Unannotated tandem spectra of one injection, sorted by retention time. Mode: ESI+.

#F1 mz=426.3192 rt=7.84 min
83.0885 -- 2.4
100.1127 -- 6.8
162.9449 -- 12.1
222.0205 -- 5.1
262.2518 -- 6.8
295.1965 -- 2.6
396.7827 -- 3.0
411.3072 -- 2.1
417.3149 -- 20.5
426.3178 -- 100.0

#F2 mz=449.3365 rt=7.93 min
59.0632 -- 52.5
162.9425 -- 2.4
350.3405 -- 7.5
366.2003 -- 4.8
419.3032 -- 7.7
419.8070 -- 3.9
420.3232 -- 20.3
428.8107 -- 8.9
431.3682 -- 2.6
449.3407 -- 100.0

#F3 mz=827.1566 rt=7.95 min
184.0730 -- 30.3
619.6310 -- 1.9
642.6024 -- 1.6
643.6035 -- 2.2
767.5944 -- 4.4
767.6205 -- 1.7
797.6238 -- 4.2
823.6530 -- 1.6
824.0059 -- 1.5
827.1593 -- 100.0

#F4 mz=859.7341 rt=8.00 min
184.0729 -- 21.5
801.6849 -- 100.0
859.7339 -- 24.0

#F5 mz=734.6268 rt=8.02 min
88.1141 -- 13.1
100.1148 -- 24.7
184.0738 -- 67.1
369.3583 -- 16.4
413.3242 -- 11.0
609.2605 -- 21.4
629.6041 -- 60.9
674.4753 -- 16.4
717.5613 -- 14.8
734.6287 -- 100.0

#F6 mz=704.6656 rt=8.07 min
59.0633 -- 11.2
184.0729 -- 2.8
185.0784 -- 0.6
262.2567 -- 0.6
628.6008 -- 3.6
646.6158 -- 0.7
704.6654 -- 100.0

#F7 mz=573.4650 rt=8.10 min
59.0617 -- 29.5
185.1282 -- 1.4
539.3136 -- 4.8
573.4662 -- 100.0

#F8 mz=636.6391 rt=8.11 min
250.2547 -- 17.1
264.2702 -- 24.5
282.2808 -- 10.5
299.3038 -- 8.9
339.2929 -- 12.8
537.5356 -- 37.1
600.6057 -- 9.9
601.5220 -- 9.1
618.6160 -- 100.0
636.6337 -- 76.2

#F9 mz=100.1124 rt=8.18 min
53.0423 -- 3.7
55.0579 -- 100.0
83.0880 -- 73.0
100.1142 -- 65.9

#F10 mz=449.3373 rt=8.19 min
59.0631 -- 79.5
121.0993 -- 5.2
366.1836 -- 9.0
366.2227 -- 6.7
410.3322 -- 52.9
419.3329 -- 45.6
419.3494 -- 16.8
419.8206 -- 12.0
428.8337 -- 8.5
449.3365 -- 100.0

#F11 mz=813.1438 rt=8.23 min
184.0742 -- 100.0
264.2686 -- 22.3
614.6509 -- 37.0
632.6338 -- 50.0
751.5602 -- 20.5
788.6074 -- 28.5
794.6808 -- 76.9
795.6920 -- 21.1
810.6186 -- 21.3
813.1410 -- 27.4

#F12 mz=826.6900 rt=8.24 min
184.0728 -- 30.6
654.6145 -- 11.3
768.5834 -- 2.1
778.6013 -- 30.7
797.1329 -- 2.2
815.6968 -- 100.0
816.7019 -- 3.0

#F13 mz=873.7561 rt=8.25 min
184.0733 -- 14.4
815.6984 -- 100.0
873.7476 -- 17.4

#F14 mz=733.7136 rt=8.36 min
184.0709 -- 5.4
248.2399 -- 5.2
262.2537 -- 17.9
280.2673 -- 3.2
282.2783 -- 3.3
337.2664 -- 3.3
598.5859 -- 4.9
616.6008 -- 100.0
634.6095 -- 30.7
733.7134 -- 39.8

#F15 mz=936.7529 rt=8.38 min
184.0718 -- 6.3
792.6164 -- 2.2
851.6932 -- 13.9
878.6985 -- 100.0

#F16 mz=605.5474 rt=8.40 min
236.2370 -- 7.2
251.2544 -- 5.5
252.2690 -- 7.5
253.2727 -- 7.0
264.2692 -- 100.0
265.2732 -- 86.9
282.2798 -- 13.9
283.2831 -- 16.5
575.5869 -- 8.5
587.5955 -- 37.3

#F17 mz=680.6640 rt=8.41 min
59.0636 -- 16.4
381.3018 -- 13.2
383.3154 -- 2.9
551.3283 -- 2.4
581.6052 -- 2.3
603.5347 -- 5.3
604.6027 -- 4.7
607.3864 -- 2.0
663.4556 -- 7.9
680.6663 -- 100.0

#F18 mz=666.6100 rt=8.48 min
339.2897 -- 29.6
341.3032 -- 4.5
365.3042 -- 6.7
367.3204 -- 25.2
618.6091 -- 3.4
630.6172 -- 4.1
631.5674 -- 100.0
648.6293 -- 19.3
649.5773 -- 5.6
666.6096 -- 90.1

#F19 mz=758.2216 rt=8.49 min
147.0665 -- 1.6
207.0313 -- 1.3
221.0839 -- 3.2
281.0514 -- 16.4
341.0188 -- 6.8
355.0713 -- 4.9
415.0382 -- 5.7
429.0891 -- 8.5
503.1066 -- 11.6
758.2214 -- 100.0

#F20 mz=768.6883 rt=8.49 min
88.0774 -- 3.9
88.1142 -- 13.8
184.0749 -- 21.4
282.2832 -- 12.8
310.3138 -- 7.3
389.3070 -- 12.1
579.5317 -- 4.5
627.5378 -- 19.6
751.5596 -- 4.0
768.6824 -- 100.0

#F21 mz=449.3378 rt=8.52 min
59.0634 -- 69.6
389.2158 -- 4.1
414.3031 -- 4.2
449.3382 -- 100.0

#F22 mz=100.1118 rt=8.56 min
53.0420 -- 4.0
55.0581 -- 100.0
83.0881 -- 78.2
100.1148 -- 63.3

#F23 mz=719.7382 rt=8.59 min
88.1130 -- 24.5
184.0747 -- 9.3
283.2868 -- 7.3
600.6105 -- 12.0
618.6230 -- 48.5
620.6378 -- 16.8
632.6414 -- 59.5
701.6392 -- 10.7
717.3384 -- 6.2
719.7334 -- 100.0

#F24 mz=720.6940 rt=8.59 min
59.0633 -- 7.4
88.1135 -- 1.6
184.0741 -- 2.8
369.3509 -- 4.6
579.5351 -- 20.1
619.6216 -- 3.4
621.6349 -- 2.8
644.6356 -- 3.0
703.5622 -- 1.9
720.6953 -- 100.0

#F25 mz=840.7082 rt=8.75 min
100.1132 -- 2.6
184.0748 -- 1.7
264.2693 -- 4.2
642.6584 -- 3.2
660.6617 -- 12.4
699.6620 -- 3.0
763.5134 -- 1.9
782.5674 -- 3.2
822.7200 -- 27.0
840.6965 -- 100.0

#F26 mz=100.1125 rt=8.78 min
53.0415 -- 4.1
55.0578 -- 100.0
83.0874 -- 74.2
100.1138 -- 61.6

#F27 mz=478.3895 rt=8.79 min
88.0765 -- 10.9
88.1131 -- 100.0
478.3852 -- 93.8

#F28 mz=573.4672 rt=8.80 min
59.0633 -- 14.6
349.1742 -- 4.0
384.3239 -- 2.1
404.2641 -- 2.8
461.2902 -- 5.1
461.3161 -- 1.5
490.2672 -- 4.7
522.3034 -- 1.6
556.4266 -- 2.5
573.4693 -- 100.0

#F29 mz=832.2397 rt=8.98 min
221.0840 -- 3.5
266.9997 -- 1.1
281.0506 -- 6.4
341.0176 -- 2.3
355.0699 -- 20.6
415.0361 -- 2.2
429.0887 -- 3.6
503.1083 -- 3.6
577.1234 -- 1.8
832.2402 -- 100.0

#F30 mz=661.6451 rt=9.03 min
293.2058 -- 6.6
346.3383 -- 5.9
360.3510 -- 11.6
562.4028 -- 8.0
626.6102 -- 100.0
643.6651 -- 2.9
644.6291 -- 5.0
661.6440 -- 24.9

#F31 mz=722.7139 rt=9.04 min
59.0629 -- 11.9
423.3480 -- 1.3
425.3623 -- 3.3
449.3597 -- 2.1
605.6451 -- 1.6
607.5685 -- 2.2
622.6468 -- 1.8
623.6515 -- 10.0
646.6517 -- 4.1
722.7122 -- 100.0

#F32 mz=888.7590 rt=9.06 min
575.5020 -- 6.0
589.4758 -- 8.0
590.4848 -- 5.5
591.4922 -- 10.2
597.4855 -- 5.6
601.5160 -- 8.6
603.5268 -- 4.7
853.7278 -- 47.8
871.7300 -- 9.0
888.7587 -- 100.0

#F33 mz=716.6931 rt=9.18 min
59.0631 -- 25.8
459.3440 -- 0.6
575.5132 -- 0.9
716.6918 -- 100.0

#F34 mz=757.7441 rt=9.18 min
55.0573 -- 2.4
83.0869 -- 7.1
100.1127 -- 74.4
337.2421 -- 2.2
338.2454 -- 2.2
697.5880 -- 7.2
755.3196 -- 2.4
757.7408 -- 100.0

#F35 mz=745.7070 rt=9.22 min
70.0687 -- 0.6
88.0771 -- 22.7
88.1131 -- 13.0
184.0734 -- 0.9
646.5944 -- 2.0
685.6279 -- 0.5
743.3375 -- 1.1
745.7108 -- 100.0

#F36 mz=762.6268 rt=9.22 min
463.3779 -- 56.1
465.3945 -- 100.0
491.4099 -- 45.3
519.4423 -- 10.0
545.4559 -- 18.6
573.4872 -- 46.1
575.5044 -- 8.2
601.5192 -- 60.5
680.6206 -- 60.1
745.6317 -- 17.5

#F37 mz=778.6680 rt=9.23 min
100.1139 -- 3.2
221.0482 -- 6.1
461.2956 -- 2.2
473.3289 -- 9.6
661.6671 -- 15.4
679.6808 -- 5.6
725.6101 -- 3.5
743.6222 -- 34.5
761.6306 -- 3.6
778.6676 -- 100.0

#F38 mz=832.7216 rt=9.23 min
88.0780 -- 2.1
88.1143 -- 6.8
184.0730 -- 6.6
547.4754 -- 1.3
573.4848 -- 4.3
575.4949 -- 1.2
601.5167 -- 18.8
649.5204 -- 1.5
773.5006 -- 2.0
832.7156 -- 100.0

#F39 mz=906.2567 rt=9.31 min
221.0834 -- 3.6
281.0505 -- 3.3
295.0977 -- 1.2
341.0187 -- 5.5
355.0685 -- 11.5
369.1232 -- 1.3
429.0914 -- 16.4
489.0518 -- 2.0
503.1123 -- 1.0
906.2578 -- 100.0

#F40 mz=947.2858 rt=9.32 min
59.0625 -- 3.9
100.1124 -- 1.8
184.0734 -- 0.6
794.6464 -- 0.7
835.6346 -- 0.6
859.7443 -- 1.7
887.4040 -- 0.6
887.5920 -- 1.4
947.2842 -- 100.0

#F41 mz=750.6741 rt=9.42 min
88.1126 -- 46.3
451.3762 -- 24.8
453.3914 -- 21.3
477.3928 -- 26.3
479.4139 -- 23.8
493.4255 -- 23.9
505.4235 -- 14.4
549.4874 -- 100.0
563.5058 -- 13.3
589.5153 -- 10.0

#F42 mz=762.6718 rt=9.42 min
184.0733 -- 16.5
369.3506 -- 3.9
463.3802 -- 7.0
465.3965 -- 5.4
489.3933 -- 8.6
495.4430 -- 5.6
551.4995 -- 4.8
577.5225 -- 11.9
603.5330 -- 4.8
762.6630 -- 100.0

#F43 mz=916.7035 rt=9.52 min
595.4716 -- 9.8
597.4882 -- 18.6
601.5200 -- 23.1
603.5358 -- 46.3
615.4984 -- 3.4
617.5151 -- 100.0
619.4722 -- 2.6
619.5305 -- 32.3
621.4884 -- 9.8
899.7666 -- 28.2

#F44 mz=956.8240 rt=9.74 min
88.0774 -- 0.9
88.1137 -- 3.2
100.1128 -- 1.0
871.6832 -- 1.5
873.7124 -- 0.7
874.6969 -- 12.6
897.6435 -- 0.6
898.6898 -- 3.3
939.7641 -- 0.7
956.8148 -- 100.0

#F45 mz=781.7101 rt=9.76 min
59.0640 -- 14.2
184.0718 -- 28.3
476.3255 -- 15.3
521.4410 -- 13.6
547.4661 -- 15.0
580.5258 -- 17.5
598.4813 -- 14.3
722.4905 -- 36.9
722.5419 -- 15.4
746.6254 -- 100.0

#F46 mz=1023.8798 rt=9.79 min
184.0739 -- 12.1
587.5895 -- 1.8
623.5049 -- 2.0
741.6254 -- 2.3
873.6673 -- 4.1
899.7026 -- 2.6
963.6736 -- 3.0
1005.8780 -- 15.9
1005.9319 -- 1.4
1023.8743 -- 100.0

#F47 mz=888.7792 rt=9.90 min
88.1131 -- 3.7
575.5026 -- 6.6
577.5173 -- 100.0
589.4803 -- 3.0
603.5343 -- 2.2
615.4963 -- 5.2
871.7356 -- 21.0

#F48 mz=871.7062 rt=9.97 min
572.4750 -- 25.8
573.4866 -- 58.7
574.4891 -- 87.6
575.5017 -- 70.9
576.5046 -- 92.5
597.4866 -- 51.1
598.4898 -- 87.7
599.5035 -- 19.7
600.5050 -- 42.0
854.7288 -- 100.0

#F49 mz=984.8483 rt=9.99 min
88.1136 -- 4.5
622.4848 -- 2.3
899.7148 -- 3.7
901.7206 -- 7.2
902.7230 -- 100.0
926.7184 -- 9.6
926.7455 -- 3.5

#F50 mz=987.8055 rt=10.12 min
59.0628 -- 3.9
132.1384 -- 3.5
852.7224 -- 2.3
902.7314 -- 28.6
905.7244 -- 4.0
927.6939 -- 100.0
928.7155 -- 7.3
929.7089 -- 4.5
929.7567 -- 8.9
951.7188 -- 3.9

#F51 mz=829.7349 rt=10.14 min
261.2193 -- 20.5
499.4489 -- 13.6
527.4825 -- 9.5
547.4677 -- 9.8
551.4991 -- 55.3
573.4824 -- 100.0
575.5007 -- 9.0
601.5190 -- 27.2
811.7131 -- 42.1
827.1113 -- 8.9

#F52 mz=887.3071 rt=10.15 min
573.4876 -- 3.8
581.8344 -- 19.8
582.8372 -- 34.4
583.8445 -- 3.4
601.5107 -- 3.0
613.8887 -- 11.6
614.8901 -- 19.1
868.8441 -- 5.7
869.7462 -- 2.7
887.2971 -- 100.0

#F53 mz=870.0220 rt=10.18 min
184.0775 -- 22.7
571.4739 -- 100.0
575.5107 -- 30.1
586.5920 -- 20.3
588.5901 -- 20.3
589.5938 -- 20.3
782.5670 -- 70.2
782.5865 -- 23.4
851.8253 -- 32.6
852.7153 -- 32.6

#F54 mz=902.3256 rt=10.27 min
577.5073 -- 5.8
578.5212 -- 9.0
579.5233 -- 15.0
580.5258 -- 10.7
597.8613 -- 56.7
601.5102 -- 7.0
602.5156 -- 6.3
613.8870 -- 32.6
884.7694 -- 6.4
902.3193 -- 100.0

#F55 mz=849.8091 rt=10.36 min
548.4750 -- 6.4
549.4856 -- 17.2
550.4905 -- 31.7
551.5025 -- 31.2
552.5062 -- 55.2
575.5024 -- 52.3
576.5064 -- 100.0
577.5169 -- 11.8
578.5206 -- 25.2
604.5370 -- 10.9

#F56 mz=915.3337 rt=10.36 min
609.8655 -- 8.3
610.8714 -- 65.5
611.8785 -- 69.2
612.8843 -- 48.2
613.8900 -- 20.1
614.8956 -- 2.7
915.3312 -- 100.0

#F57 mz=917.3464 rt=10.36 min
611.8795 -- 21.1
612.8838 -- 100.0
613.8905 -- 76.9
614.8957 -- 13.8
917.3433 -- 92.5

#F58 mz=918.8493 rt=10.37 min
612.8860 -- 9.9
613.8913 -- 100.0
614.8959 -- 42.7
615.8986 -- 3.0
918.8517 -- 11.9

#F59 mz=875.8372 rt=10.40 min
574.4898 -- 24.5
575.5013 -- 62.8
576.5042 -- 91.4
577.5165 -- 61.7
578.5195 -- 91.2
580.5360 -- 22.3
601.5168 -- 61.6
602.5203 -- 100.0
604.5355 -- 24.4
858.7604 -- 34.5

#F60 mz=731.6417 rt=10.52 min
59.0630 -- 34.9
184.0717 -- 100.0
713.5989 -- 37.5
731.6358 -- 55.6
731.6465 -- 57.0

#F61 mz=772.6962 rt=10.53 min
83.0868 -- 1.9
100.1134 -- 26.6
184.0731 -- 1.7
343.1917 -- 3.2
344.1964 -- 2.4
369.3486 -- 0.6
370.3464 -- 1.5
772.6930 -- 100.0

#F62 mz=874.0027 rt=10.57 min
574.4880 -- 52.3
576.5074 -- 100.0
577.5106 -- 43.7
578.5253 -- 51.7
599.4977 -- 53.7
600.5067 -- 87.1
602.5230 -- 45.7
786.6017 -- 49.0
856.7450 -- 58.1
856.8566 -- 44.1

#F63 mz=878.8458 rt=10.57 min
575.5044 -- 10.9
576.5082 -- 35.2
577.5153 -- 63.6
578.5231 -- 90.7
579.5273 -- 100.0
580.5386 -- 31.7
581.5422 -- 32.1
603.5353 -- 22.1
604.5391 -- 74.1
605.5424 -- 88.5

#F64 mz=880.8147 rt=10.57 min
577.5112 -- 5.1
578.5150 -- 9.3
579.5258 -- 14.5
580.5295 -- 15.7
581.5345 -- 11.5
582.5415 -- 4.8
605.5422 -- 8.7
606.5454 -- 11.9
607.5515 -- 9.5
880.8151 -- 100.0

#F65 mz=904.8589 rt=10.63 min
575.5021 -- 11.7
601.5169 -- 15.1
602.5222 -- 52.2
603.5283 -- 77.9
604.5375 -- 82.1
605.5417 -- 100.0
606.5541 -- 40.0
607.5587 -- 52.7
631.5610 -- 15.5
887.7964 -- 20.7

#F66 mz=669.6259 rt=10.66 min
147.1171 -- 2.1
161.1322 -- 2.1
162.1358 -- 2.4
369.3511 -- 24.6
370.3551 -- 80.3
371.3593 -- 100.0
372.3622 -- 46.7
669.6284 -- 69.4

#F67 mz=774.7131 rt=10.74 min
83.0875 -- 3.3
100.1123 -- 27.2
184.0724 -- 6.5
370.3633 -- 2.4
385.2702 -- 1.0
774.7100 -- 100.0

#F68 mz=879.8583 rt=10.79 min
577.5189 -- 53.0
578.5222 -- 94.6
579.5342 -- 57.2
580.5373 -- 100.0
605.5507 -- 47.7
606.5536 -- 98.8
608.5677 -- 4.4
862.7921 -- 3.6

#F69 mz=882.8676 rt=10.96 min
552.5070 -- 4.2
553.5095 -- 4.0
579.5336 -- 29.5
580.5379 -- 95.8
581.5411 -- 100.0
594.5534 -- 2.2
595.5556 -- 2.5
607.5663 -- 14.4
608.5693 -- 52.8
609.5726 -- 65.0

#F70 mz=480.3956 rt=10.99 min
88.1129 -- 80.1
89.0761 -- 3.3
89.1162 -- 30.6
90.1192 -- 5.9
339.2946 -- 16.7
372.9635 -- 6.7
445.3368 -- 4.4
445.3727 -- 11.7
463.3892 -- 2.9
480.4012 -- 100.0

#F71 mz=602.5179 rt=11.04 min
81.0713 -- 0.5
88.0758 -- 2.6
88.1130 -- 26.6
602.5189 -- 100.0

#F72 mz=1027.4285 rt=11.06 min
633.9243 -- 12.4
634.9324 -- 100.0
635.9206 -- 4.0
635.9387 -- 5.9
760.0157 -- 20.0
902.3669 -- 3.1
1027.4248 -- 94.4

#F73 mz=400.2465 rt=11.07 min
74.0980 -- 8.7
88.0787 -- 17.1
88.1137 -- 100.0
89.1186 -- 3.6
102.1302 -- 3.9
341.1822 -- 11.4

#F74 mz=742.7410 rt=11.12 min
111.1175 -- 2.4
184.0729 -- 2.1
277.2151 -- 4.9
296.2610 -- 3.4
447.4924 -- 33.2
464.5178 -- 5.4
583.6086 -- 2.3
655.6435 -- 2.1
725.7123 -- 84.8
742.7404 -- 100.0

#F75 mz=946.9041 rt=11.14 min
575.5035 -- 84.8
577.5179 -- 13.7
589.5192 -- 10.3
603.5314 -- 45.6
645.5813 -- 27.9
647.5944 -- 57.2
649.6125 -- 100.0
659.5952 -- 9.2
673.6119 -- 92.2
675.6266 -- 9.8

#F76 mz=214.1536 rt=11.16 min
85.0414 -- 19.2
112.9668 -- 15.2
113.0345 -- 27.6
113.9501 -- 29.4
127.0848 -- 32.4
154.9791 -- 20.5
155.0839 -- 20.9
172.9884 -- 65.6
197.1306 -- 69.1
214.1573 -- 100.0

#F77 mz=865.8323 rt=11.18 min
565.5557 -- 45.3
566.5641 -- 56.8
578.5243 -- 49.1
591.5674 -- 38.0
592.5399 -- 34.1
592.5740 -- 100.0
764.6182 -- 33.0
778.6147 -- 60.2
783.5756 -- 33.4
805.5815 -- 35.2

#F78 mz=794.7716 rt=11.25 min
184.0727 -- 6.0
348.2908 -- 3.2
369.3484 -- 4.0
447.4892 -- 15.3
464.5213 -- 2.8
473.5081 -- 6.5
475.5234 -- 3.0
777.7465 -- 59.2
792.2033 -- 1.9
794.7720 -- 100.0

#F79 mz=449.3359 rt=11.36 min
59.0630 -- 41.7
88.1118 -- 3.0
322.1756 -- 3.4
323.2055 -- 2.6
350.3452 -- 7.2
362.1927 -- 2.7
366.2133 -- 6.9
414.2928 -- 3.3
431.3623 -- 2.7
449.3391 -- 100.0

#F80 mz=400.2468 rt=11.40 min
74.0985 -- 5.3
88.0767 -- 10.3
88.1136 -- 100.0
271.1571 -- 3.8
279.9295 -- 2.1
339.9673 -- 4.2
383.2822 -- 3.1
400.2507 -- 60.9

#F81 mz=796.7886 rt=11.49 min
97.1020 -- 1.9
184.0737 -- 3.2
303.2331 -- 4.7
322.2744 -- 2.1
475.5236 -- 34.1
492.5499 -- 2.9
651.6849 -- 2.3
667.6371 -- 1.9
779.7624 -- 87.1
796.7904 -- 100.0

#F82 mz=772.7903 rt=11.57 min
111.1174 -- 2.4
279.2313 -- 3.0
298.2732 -- 2.9
473.5086 -- 3.0
475.5233 -- 35.2
492.5508 -- 5.3
571.6159 -- 3.4
643.6419 -- 3.7
755.7621 -- 74.2
772.7889 -- 100.0

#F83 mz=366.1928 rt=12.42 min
88.1132 -- 39.9
201.0460 -- 11.3
223.1091 -- 4.9
261.9969 -- 2.7
279.0923 -- 100.0
282.1806 -- 4.4
283.1769 -- 2.8
314.9275 -- 2.4
324.1881 -- 3.0
331.9584 -- 2.2

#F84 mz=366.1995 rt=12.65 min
88.1133 -- 47.5
201.0463 -- 10.4
223.1077 -- 3.5
279.0933 -- 100.0
282.1823 -- 2.7
283.1475 -- 2.2
324.1958 -- 2.1
366.1992 -- 34.0

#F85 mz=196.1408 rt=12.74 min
54.9400 -- 2.7
69.9629 -- 12.3
71.9420 -- 8.8
112.0508 -- 25.1
113.9511 -- 97.7
137.1073 -- 4.4
154.0594 -- 2.6
154.0985 -- 26.9
154.9770 -- 100.0
196.1443 -- 75.3

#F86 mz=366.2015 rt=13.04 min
88.0767 -- 2.1
88.1131 -- 45.2
201.0453 -- 10.4
223.1080 -- 4.6
279.0930 -- 100.0
282.1807 -- 2.7
331.2563 -- 2.5
366.1996 -- 33.4

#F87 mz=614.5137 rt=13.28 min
100.1131 -- 22.6
266.9977 -- 1.5
281.0148 -- 5.5
295.0323 -- 1.7
563.3438 -- 5.6
579.3753 -- 7.2
579.5286 -- 2.9
597.3837 -- 2.7
597.4595 -- 1.2
614.5158 -- 100.0

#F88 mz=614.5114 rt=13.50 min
100.1125 -- 22.1
281.0139 -- 5.8
295.0312 -- 2.4
549.3231 -- 2.0
563.3440 -- 6.9
579.3740 -- 7.4
579.5344 -- 2.2
597.3815 -- 3.3
597.4584 -- 1.9
614.5150 -- 100.0

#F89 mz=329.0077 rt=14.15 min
98.9846 -- 85.1
174.9909 -- 35.5
176.9876 -- 19.3
181.0503 -- 6.0
250.9996 -- 19.5
252.9970 -- 39.6
262.9819 -- 4.9
269.0744 -- 2.8
270.1439 -- 4.6
329.0055 -- 100.0

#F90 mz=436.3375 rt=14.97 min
88.1141 -- 9.4
149.0233 -- 51.1
167.0318 -- 6.7
263.0518 -- 5.1
271.9780 -- 4.5
279.1602 -- 9.4
353.2097 -- 14.3
391.2852 -- 55.2
419.3148 -- 14.7
436.3434 -- 100.0

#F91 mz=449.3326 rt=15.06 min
59.0629 -- 48.8
350.3427 -- 4.9
366.1759 -- 1.8
366.2178 -- 2.0
389.0227 -- 1.0
405.0093 -- 1.0
449.3376 -- 100.0

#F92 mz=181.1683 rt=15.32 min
61.0675 -- 26.5
64.9299 -- 12.0
81.9554 -- 11.8
98.9755 -- 64.1
105.9557 -- 12.5
121.1231 -- 41.1
122.9804 -- 100.0
140.0012 -- 15.4
150.9859 -- 10.3
181.1691 -- 89.7

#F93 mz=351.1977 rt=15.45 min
88.1143 -- 12.9
104.9922 -- 10.2
127.0864 -- 10.3
186.9930 -- 18.1
197.1288 -- 13.0
263.0558 -- 23.7
269.0017 -- 22.2
309.1898 -- 15.7
316.9222 -- 15.3
351.1996 -- 100.0

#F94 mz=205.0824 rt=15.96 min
84.9948 -- 10.8
122.9417 -- 28.4
127.9554 -- 51.1
128.9575 -- 54.3
145.0554 -- 12.6
163.9683 -- 62.3
169.9667 -- 74.8
170.9678 -- 100.0
186.9925 -- 51.1
187.9934 -- 73.3

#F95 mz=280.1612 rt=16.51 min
98.9762 -- 100.0
149.0226 -- 64.2
150.0264 -- 68.3
158.9965 -- 38.7
159.0327 -- 46.6
160.0017 -- 35.6
160.0358 -- 43.8
201.0467 -- 25.6
202.0500 -- 55.2
238.1554 -- 38.1

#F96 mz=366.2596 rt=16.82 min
88.1131 -- 52.1
201.0457 -- 9.4
223.1074 -- 4.8
279.0934 -- 100.0
282.1804 -- 3.9
324.1946 -- 2.4
331.2500 -- 3.3
366.2637 -- 17.5

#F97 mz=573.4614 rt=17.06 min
59.0630 -- 22.6
261.1178 -- 1.1
453.1978 -- 0.7
455.2282 -- 0.7
513.1824 -- 1.2
573.4660 -- 100.0

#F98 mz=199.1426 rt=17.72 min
57.9374 -- 11.5
98.9622 -- 29.1
98.9761 -- 57.3
113.9852 -- 7.8
116.9481 -- 18.9
157.0973 -- 19.5
157.9743 -- 100.0
158.0128 -- 50.0
180.9776 -- 16.1
199.1444 -- 93.8

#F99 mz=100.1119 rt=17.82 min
53.0417 -- 4.7
55.0580 -- 100.0
83.0877 -- 74.4
100.1140 -- 62.7

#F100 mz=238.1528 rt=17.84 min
84.0823 -- 12.7
88.1135 -- 35.9
137.0368 -- 11.4
154.0629 -- 9.4
154.0973 -- 10.3
155.0828 -- 11.7
196.1094 -- 20.6
196.1445 -- 42.2
221.1549 -- 8.9
238.1546 -- 100.0

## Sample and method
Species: Homo sapiens
Treatment: peak exercise
Material: plasma
Clinical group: scleroderma, low risk of PAH
Method: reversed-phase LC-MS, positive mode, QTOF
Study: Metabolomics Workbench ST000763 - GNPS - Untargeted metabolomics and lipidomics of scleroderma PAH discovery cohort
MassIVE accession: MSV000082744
